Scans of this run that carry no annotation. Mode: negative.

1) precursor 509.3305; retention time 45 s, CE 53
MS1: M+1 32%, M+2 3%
mass: [451.3222,384.1039,280.8278,227.0944,164.0812,163.0778,133.8829,91.9740,80.9657,79.9578]
int: [2,2,3,2,4,9,3,2,5,100]

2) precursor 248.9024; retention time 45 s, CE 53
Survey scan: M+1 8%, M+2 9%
mass: [248.9031,169.0882,84.8655,51.9644]
int: [100,17,14,13]

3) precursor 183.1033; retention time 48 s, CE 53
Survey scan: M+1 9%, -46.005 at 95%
mass: [183.1025,99.9070,69.0348,66.0142]
int: [57,43,100,40]

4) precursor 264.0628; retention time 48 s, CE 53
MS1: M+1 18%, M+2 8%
mass: [235.2669,184.1069,100.0049,91.9737,81.9211]
int: [72,99,71,100,62]

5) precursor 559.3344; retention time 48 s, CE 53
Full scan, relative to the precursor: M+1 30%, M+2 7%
mass: [471.1590,279.1639,274.9393,265.1462,98.8946,96.9611,95.9531,91.9762,79.9578,73.0417]
int: [2,56,2,2,2,100,17,2,40,2]

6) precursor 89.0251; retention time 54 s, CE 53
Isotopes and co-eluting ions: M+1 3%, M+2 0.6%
mass: [89.0251,87.0091,71.0139,63.7140]
int: [100,2,3,1]

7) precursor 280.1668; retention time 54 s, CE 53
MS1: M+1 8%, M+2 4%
mass: [205.2453,98.9652,98.9569,97.9607,97.9491,96.9610,95.9532,81.9621,81.9537,79.9577]
int: [2,19,100,3,7,23,2,4,23,8]

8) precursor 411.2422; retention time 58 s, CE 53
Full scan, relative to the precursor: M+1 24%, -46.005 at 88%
mass: [411.2388,372.9577,325.9021,226.1106,96.9610,79.9576]
int: [52,23,26,23,100,41]

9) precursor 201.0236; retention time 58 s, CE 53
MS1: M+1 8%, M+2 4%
mass: [201.0236,121.0674,108.0230,106.0438,80.9656,79.9578]
int: [46,100,2,27,3,37]

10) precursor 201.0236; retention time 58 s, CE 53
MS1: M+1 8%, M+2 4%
mass: [122.0707,121.0673,109.0262,108.0230,107.0471,106.0437,80.9659,80.9573,79.9577]
int: [100,11,3,1,27,7,2,4,42]

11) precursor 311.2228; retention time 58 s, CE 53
mass: [311.2213,249.2227,216.0104,197.0287,184.0211,183.0131,170.0054,133.0673,119.0516,79.9577]
int: [13,5,2,12,3,100,3,7,66,40]

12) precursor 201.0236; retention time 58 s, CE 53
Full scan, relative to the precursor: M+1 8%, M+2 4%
mass: [123.0732,122.0707,121.0673,108.0492,108.0232,106.0437,82.9620,81.9537,79.9578]
int: [9,2,100,2,3,32,2,36,4]

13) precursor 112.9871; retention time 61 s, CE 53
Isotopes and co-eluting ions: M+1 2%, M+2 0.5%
mass: [112.9870,68.9958]
int: [4,100]

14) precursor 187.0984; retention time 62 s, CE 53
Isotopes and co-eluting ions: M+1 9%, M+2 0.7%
mass: [187.0981,125.0984,123.0464,107.0513,106.0434,97.0668,91.9748,80.9655,79.9575,66.0097]
int: [18,23,3,100,5,3,4,2,24,2]

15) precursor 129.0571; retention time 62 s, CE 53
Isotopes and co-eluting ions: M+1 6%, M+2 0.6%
mass: [87.0458,85.0664,69.0346,59.0136]
int: [19,100,15,10]

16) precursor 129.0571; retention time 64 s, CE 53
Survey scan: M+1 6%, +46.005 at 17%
mass: [129.0568,97.8592,84.9437,53.9238]
int: [96,61,100,52]

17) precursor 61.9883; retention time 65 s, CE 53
mass: [61.9882]
int: [100]

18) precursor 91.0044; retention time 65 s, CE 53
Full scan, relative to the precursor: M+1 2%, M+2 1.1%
mass: [87.6252,84.1372,82.6883,80.0370,69.7713,54.3771,51.1226]
int: [88,100,95,83,89,72,79]

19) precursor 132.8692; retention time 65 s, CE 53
mass: [132.8692,85.0078,73.3273,70.4001,54.4906]
int: [100,4,3,5,3]

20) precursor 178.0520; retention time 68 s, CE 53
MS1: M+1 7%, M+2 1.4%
mass: [168.4629,134.0628,105.7149,91.9745,90.6713,90.2040,64.4125,60.1678,53.6825,51.1050]
int: [82,94,69,100,72,71,73,75,76,63]

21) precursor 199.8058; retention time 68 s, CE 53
mass: [119.0147,100.9718,68.9789,56.9997]
int: [98,97,92,100]

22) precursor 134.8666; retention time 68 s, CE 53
mass: [134.8667,99.9268,62.0866]
int: [100,52,8]

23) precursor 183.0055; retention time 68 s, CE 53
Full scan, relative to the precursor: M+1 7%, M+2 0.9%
mass: [183.0058,180.9527,153.0087,123.0105,114.8933,91.9735,66.0819]
int: [100,19,20,23,17,23,14]

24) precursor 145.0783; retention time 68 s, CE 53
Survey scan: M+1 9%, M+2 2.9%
mass: [145.0785,86.5478,62.7461,53.3875]
int: [100,62,54,59]

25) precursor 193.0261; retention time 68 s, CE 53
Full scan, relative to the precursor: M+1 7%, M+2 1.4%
mass: [184.5033,170.1657,168.5292,145.3442,106.5745,98.7115,91.9778,80.8104,69.0135,54.5863]
int: [90,89,100,92,96,88,85,99,87,87]

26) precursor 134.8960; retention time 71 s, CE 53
mass: [134.8962,99.9267,91.9751,84.0073]
int: [100,58,18,15]

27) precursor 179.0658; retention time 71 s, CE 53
mass: [145.0783,124.4606,120.9015,103.8364,57.9755]
int: [85,87,81,100,95]

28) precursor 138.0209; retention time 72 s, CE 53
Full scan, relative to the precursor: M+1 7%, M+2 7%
mass: [138.0209,108.0231,91.9733,60.0091]
int: [100,54,13,6]

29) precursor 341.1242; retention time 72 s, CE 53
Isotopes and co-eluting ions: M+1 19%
mass: [341.1236,258.7463,72.9205,52.9937]
int: [100,65,49,44]

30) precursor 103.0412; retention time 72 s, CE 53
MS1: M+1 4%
mass: [103.0413,87.8817,73.0296,59.9025,59.0136,55.0061,53.0026]
int: [73,35,48,30,100,31,31]

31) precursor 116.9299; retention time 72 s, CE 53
mass: [116.9300,99.9268,90.9743,73.0292]
int: [80,100,10,11]

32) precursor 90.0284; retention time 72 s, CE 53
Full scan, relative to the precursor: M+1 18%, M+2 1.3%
mass: [90.0286,75.9682]
int: [100,33]

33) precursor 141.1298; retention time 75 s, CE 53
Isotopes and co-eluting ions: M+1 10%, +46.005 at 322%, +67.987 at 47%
mass: [137.3315,82.2513,80.9404,73.3799,66.6829,60.2677,56.0851,53.4652]
int: [100,89,86,100,74,91,76,74]

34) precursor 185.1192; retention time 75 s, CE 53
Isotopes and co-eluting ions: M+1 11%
mass: [111.0202,91.9725,59.0137,55.9408]
int: [13,13,100,10]

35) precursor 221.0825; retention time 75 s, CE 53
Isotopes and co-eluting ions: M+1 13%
mass: [120.0885,118.8915,99.0666,72.9365,71.0502,66.9914,63.9342]
int: [65,73,60,56,100,52,58]

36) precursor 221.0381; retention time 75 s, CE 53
mass: [121.0308,112.8598,94.9814,71.0502,63.9928]
int: [79,65,69,100,58]

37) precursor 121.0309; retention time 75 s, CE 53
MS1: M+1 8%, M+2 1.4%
mass: [121.0311,91.9739,85.9409,61.0381]
int: [100,18,12,13]

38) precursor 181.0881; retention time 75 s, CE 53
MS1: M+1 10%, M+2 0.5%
mass: [151.0662,147.6717,128.1396,75.5168,70.4419,53.5890]
int: [93,100,88,94,79,71]

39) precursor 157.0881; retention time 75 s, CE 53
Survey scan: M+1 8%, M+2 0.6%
mass: [121.3239,115.0779,91.9731,59.2156,59.0138,55.1908,52.3862]
int: [45,100,54,40,81,35,33]

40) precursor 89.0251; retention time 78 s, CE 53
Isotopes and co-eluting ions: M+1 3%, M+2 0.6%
mass: [89.0251,71.4498,71.0138,55.0943,51.4484]
int: [100,2,3,1,1]

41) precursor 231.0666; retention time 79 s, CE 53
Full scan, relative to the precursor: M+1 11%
mass: [187.0772,172.0550,151.0413,91.9746,69.0062,65.0075]
int: [100,42,45,78,35,43]

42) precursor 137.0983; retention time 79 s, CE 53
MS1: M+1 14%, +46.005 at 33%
mass: [137.0982,93.0354,73.4256,61.4018,53.2209]
int: [100,93,70,66,96]

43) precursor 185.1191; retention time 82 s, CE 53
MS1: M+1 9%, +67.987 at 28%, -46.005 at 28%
mass: [167.1091,147.2283,127.6826,126.4729,85.0667,81.1203,70.7788,65.2395,61.4484]
int: [100,54,57,56,58,52,51,50,46]

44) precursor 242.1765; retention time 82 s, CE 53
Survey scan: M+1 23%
mass: [225.2947,213.4363,196.7423,176.3913,132.0941,81.2114]
int: [93,91,100,92,96,92]

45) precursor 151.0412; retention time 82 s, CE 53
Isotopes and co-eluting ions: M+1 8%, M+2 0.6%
mass: [151.0412,137.0289,121.0308,108.0227,107.0515,106.0442,100.9678,95.0147,83.1148,79.0557]
int: [16,1,3,2,100,2,1,2,1,2]

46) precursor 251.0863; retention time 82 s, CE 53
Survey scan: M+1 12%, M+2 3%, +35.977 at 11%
mass: [193.0525,145.0785,93.0356,88.0410,75.0732,70.0375]
int: [10,100,10,14,8,7]

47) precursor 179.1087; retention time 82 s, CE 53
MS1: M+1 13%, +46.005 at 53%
mass: [170.8638,135.0824,90.0044,59.0137,50.0066]
int: [58,100,49,99,41]

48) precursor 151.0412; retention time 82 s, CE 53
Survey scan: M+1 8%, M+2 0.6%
mass: [140.0063,109.0672,100.9457,91.9744,75.9550]
int: [13,100,14,24,13]

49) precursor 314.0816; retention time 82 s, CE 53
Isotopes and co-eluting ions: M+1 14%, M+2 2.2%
mass: [283.0030,233.5303,230.9764,227.3344,179.3153,157.2555,141.6583,135.5033,66.5303,61.9883]
int: [45,46,46,41,44,47,43,45,48,100]

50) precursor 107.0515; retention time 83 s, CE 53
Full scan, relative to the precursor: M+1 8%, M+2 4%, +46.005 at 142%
mass: [107.0517,103.5966,83.0409,71.6067,61.2252,60.9887,54.5666]
int: [100,21,20,17,22,20,20]

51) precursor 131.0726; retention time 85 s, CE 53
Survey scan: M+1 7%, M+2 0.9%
mass: [131.0727,85.0666,69.0347,59.0137]
int: [89,100,20,4]

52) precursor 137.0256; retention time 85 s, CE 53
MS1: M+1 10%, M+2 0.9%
mass: [137.0258,93.0355,65.0396]
int: [18,100,7]

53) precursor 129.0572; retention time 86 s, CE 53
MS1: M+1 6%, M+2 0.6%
mass: [120.0422,118.1467,80.4795]
int: [100,92,96]

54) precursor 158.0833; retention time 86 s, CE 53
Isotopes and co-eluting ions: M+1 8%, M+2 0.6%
mass: [158.0834,116.0736,114.0938,74.0249,57.9755]
int: [23,4,7,100,2]

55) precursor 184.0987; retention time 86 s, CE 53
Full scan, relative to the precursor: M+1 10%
mass: [184.0989,127.9220,105.9430,87.0760,85.9297,74.0248]
int: [100,29,25,25,27,54]

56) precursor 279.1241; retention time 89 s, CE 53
mass: [279.1256,235.1347,191.1451,96.9611,95.9532,79.9577]
int: [3,2,7,100,9,27]

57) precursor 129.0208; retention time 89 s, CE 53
mass: [129.0207,101.0255,85.0300,67.9580]
int: [55,37,100,5]

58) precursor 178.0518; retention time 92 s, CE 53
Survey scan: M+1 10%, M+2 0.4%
mass: [178.0520,134.0625,132.0466,121.0310,102.0361,56.0140]
int: [100,98,4,1,1,2]

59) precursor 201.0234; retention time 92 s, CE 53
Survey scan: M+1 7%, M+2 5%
mass: [201.0236,121.0673,108.0230,106.0437,80.9655,79.9577]
int: [49,100,2,23,3,39]

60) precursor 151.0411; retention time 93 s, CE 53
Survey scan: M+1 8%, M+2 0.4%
mass: [137.0213,136.0178,124.0134,109.0264,108.0231,96.0182,95.0148,93.0310,92.0279,92.0229]
int: [100,12,4,42,18,39,25,35,12,6]

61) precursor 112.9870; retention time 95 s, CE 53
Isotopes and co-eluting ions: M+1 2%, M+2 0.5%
mass: [112.9872,68.9958]
int: [5,100]

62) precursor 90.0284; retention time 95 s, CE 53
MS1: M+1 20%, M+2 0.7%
mass: [90.0285,88.0127,72.0174]
int: [100,2,3]

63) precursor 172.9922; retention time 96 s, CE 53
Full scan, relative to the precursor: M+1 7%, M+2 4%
mass: [94.0388,93.0354,79.9577,66.0430]
int: [100,14,12,1]

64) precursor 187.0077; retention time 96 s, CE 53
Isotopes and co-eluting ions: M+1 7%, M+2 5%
mass: [187.0082,123.0465,115.0223,107.1133,107.0516,106.0437,80.9656,79.9578,71.0139]
int: [25,5,47,1,100,5,3,24,3]

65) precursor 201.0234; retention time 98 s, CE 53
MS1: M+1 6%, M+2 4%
mass: [196.1691,190.0518,155.0425,122.0707,107.0473,79.9578]
int: [11,11,9,100,28,37]

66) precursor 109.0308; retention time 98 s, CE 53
mass: [109.0307,96.4734,91.9742,66.6754,53.8181]
int: [100,27,37,22,22]

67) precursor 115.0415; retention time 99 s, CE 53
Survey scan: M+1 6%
mass: [115.0415,101.9989,94.6284,92.4292,80.1175,63.8974]
int: [100,14,12,15,12,11]

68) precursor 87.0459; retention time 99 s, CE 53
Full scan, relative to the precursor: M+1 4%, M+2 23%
mass: [87.0458,72.9696,69.0346,65.0187]
int: [100,2,10,2]

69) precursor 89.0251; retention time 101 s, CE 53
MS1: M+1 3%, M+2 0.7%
mass: [89.0251,87.0092,71.0141]
int: [100,2,3]

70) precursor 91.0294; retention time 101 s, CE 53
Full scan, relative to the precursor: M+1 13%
mass: [91.0293,72.3229,67.1877,59.2738,57.4599]
int: [100,3,3,3,3]

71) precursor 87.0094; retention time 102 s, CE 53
mass: [87.0093,69.0345,64.9611]
int: [100,62,25]

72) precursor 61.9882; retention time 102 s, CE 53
mass: [61.9883]
int: [100]

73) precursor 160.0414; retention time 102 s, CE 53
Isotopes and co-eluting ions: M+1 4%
mass: [160.0415,132.0467,131.0393,91.9750]
int: [100,4,11,5]

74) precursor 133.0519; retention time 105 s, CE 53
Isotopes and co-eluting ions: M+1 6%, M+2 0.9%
mass: [81.9346,79.9577,76.0128,75.0089,73.9967,72.9933]
int: [40,49,46,73,73,100]

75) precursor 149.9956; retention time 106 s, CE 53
mass: [149.9946,133.0645,106.0059,78.9155]
int: [100,82,83,65]

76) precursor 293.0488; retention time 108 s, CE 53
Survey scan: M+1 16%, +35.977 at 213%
mass: [293.0498,277.2768,213.0926,132.1083,122.0389,96.9610,91.9743,80.9656,79.9576,79.9299]
int: [59,13,94,12,28,34,15,12,100,10]

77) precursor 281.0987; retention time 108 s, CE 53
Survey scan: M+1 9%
mass: [269.9829,240.8000,113.8981,66.0348,61.9880,61.8946]
int: [32,39,31,100,57,39]

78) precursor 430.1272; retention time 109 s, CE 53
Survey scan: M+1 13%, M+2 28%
mass: [430.1261,364.7225,341.1188,280.9160,124.8312]
int: [100,48,62,55,51]

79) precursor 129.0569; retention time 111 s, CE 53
mass: [129.0575,101.0255,85.0300,84.9438,57.0343]
int: [10,31,100,5,5]

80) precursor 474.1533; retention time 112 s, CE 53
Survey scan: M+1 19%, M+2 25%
mass: [410.1817,304.3571,177.1358,174.9621,159.9747,118.9571,89.0251]
int: [18,18,16,18,17,17,100]

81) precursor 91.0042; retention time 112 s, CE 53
mass: [82.6111,80.2331,59.1235,58.3300]
int: [85,100,87,100]

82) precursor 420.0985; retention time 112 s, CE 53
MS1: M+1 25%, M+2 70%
mass: [420.0968,342.9785,300.1143,177.8434,142.0384,141.0759,91.9770,91.9721,72.9665]
int: [90,71,71,87,82,75,72,100,63]

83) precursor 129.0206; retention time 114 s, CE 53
mass: [129.0208,101.0256,99.9271,85.0302,70.0402]
int: [29,42,16,100,13]

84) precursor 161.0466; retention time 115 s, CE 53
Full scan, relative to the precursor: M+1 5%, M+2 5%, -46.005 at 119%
mass: [161.0455,99.0463,91.9757,87.0093,53.0010]
int: [25,17,27,100,12]

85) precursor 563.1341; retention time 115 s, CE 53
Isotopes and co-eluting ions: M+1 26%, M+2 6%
mass: [429.7375,321.0432,184.0197,141.9658,121.0314,119.0514,91.9735,79.9576,62.9615,59.8978]
int: [43,98,35,37,90,100,50,56,34,34]

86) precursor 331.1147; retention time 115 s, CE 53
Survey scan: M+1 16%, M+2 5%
mass: [270.9999,251.1374,247.2169,218.0669,94.9833,89.0250]
int: [46,42,44,46,43,100]

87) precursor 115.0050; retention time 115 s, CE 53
mass: [107.4253,86.5358,73.1473,71.0138,70.1061,57.8773,53.3777,53.1029]
int: [18,19,18,100,18,16,17,15]

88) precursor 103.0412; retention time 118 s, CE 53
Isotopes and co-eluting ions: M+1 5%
mass: [103.0412,78.9748,73.0298,59.0138,57.0345]
int: [92,9,34,100,68]

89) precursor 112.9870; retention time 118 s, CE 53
mass: [89.5045,79.5402,76.8657,68.9958,62.6132,58.8126,58.1908]
int: [11,13,13,100,13,10,11]

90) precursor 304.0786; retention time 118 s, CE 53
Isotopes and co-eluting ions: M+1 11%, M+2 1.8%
mass: [150.1887,91.9738,79.9577,61.9883,57.9153]
int: [40,52,85,100,27]

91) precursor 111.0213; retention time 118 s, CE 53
mass: [111.0214,87.1027,83.4726,70.6889,55.3208]
int: [100,9,8,8,8]

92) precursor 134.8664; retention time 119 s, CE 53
mass: [134.8669,118.1127,99.9265,89.0254,58.9878,55.0486]
int: [100,8,9,18,7,7]

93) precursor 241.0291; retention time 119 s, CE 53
mass: [241.0279,161.0731,134.0624,91.9767]
int: [19,100,17,11]

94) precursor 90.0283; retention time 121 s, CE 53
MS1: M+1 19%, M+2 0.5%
mass: [90.0284,88.0125,69.9549,64.7591,62.7560,56.8098,55.6035]
int: [100,3,1,2,1,1,1]

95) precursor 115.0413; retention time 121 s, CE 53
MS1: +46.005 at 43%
mass: [106.0508,102.1434,71.0141,57.3962,50.8296]
int: [100,89,100,74,78]

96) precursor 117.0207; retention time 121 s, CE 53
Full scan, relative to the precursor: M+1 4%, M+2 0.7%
mass: [100.0132,87.5604,74.0329,73.0295,54.2202,54.1011,51.6380,51.6355]
int: [7,2,100,38,2,2,2,2]

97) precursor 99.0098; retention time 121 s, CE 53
mass: [99.0098,89.6662,68.4968,55.0186,50.6375]
int: [100,24,22,45,27]

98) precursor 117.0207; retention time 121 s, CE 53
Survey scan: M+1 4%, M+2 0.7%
mass: [88.5768,80.2483,75.0340,73.0297,70.8257,70.5641,66.1303,53.7926]
int: [14,19,76,100,15,15,15,13]

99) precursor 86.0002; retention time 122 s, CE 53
mass: [86.0001,84.2130,82.3311,81.2077,74.7288,59.7133,53.7709]
int: [100,16,18,17,15,17,13]

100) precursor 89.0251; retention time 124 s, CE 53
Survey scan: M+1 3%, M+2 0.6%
mass: [89.0250,87.0093,71.0139]
int: [100,2,3]

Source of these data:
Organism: Rattus norvegicus
MS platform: Thermo Q Exactive Orbitrap
Run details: treatment: vehicle (saline); material: serum; health: chronic social isolation (depression model); time: 3 weeks treatment; chromatography: HILIC; SeQuant ZIC-HILIC (150 x 2.1mm,5um); group: Chronic social isolation
Title: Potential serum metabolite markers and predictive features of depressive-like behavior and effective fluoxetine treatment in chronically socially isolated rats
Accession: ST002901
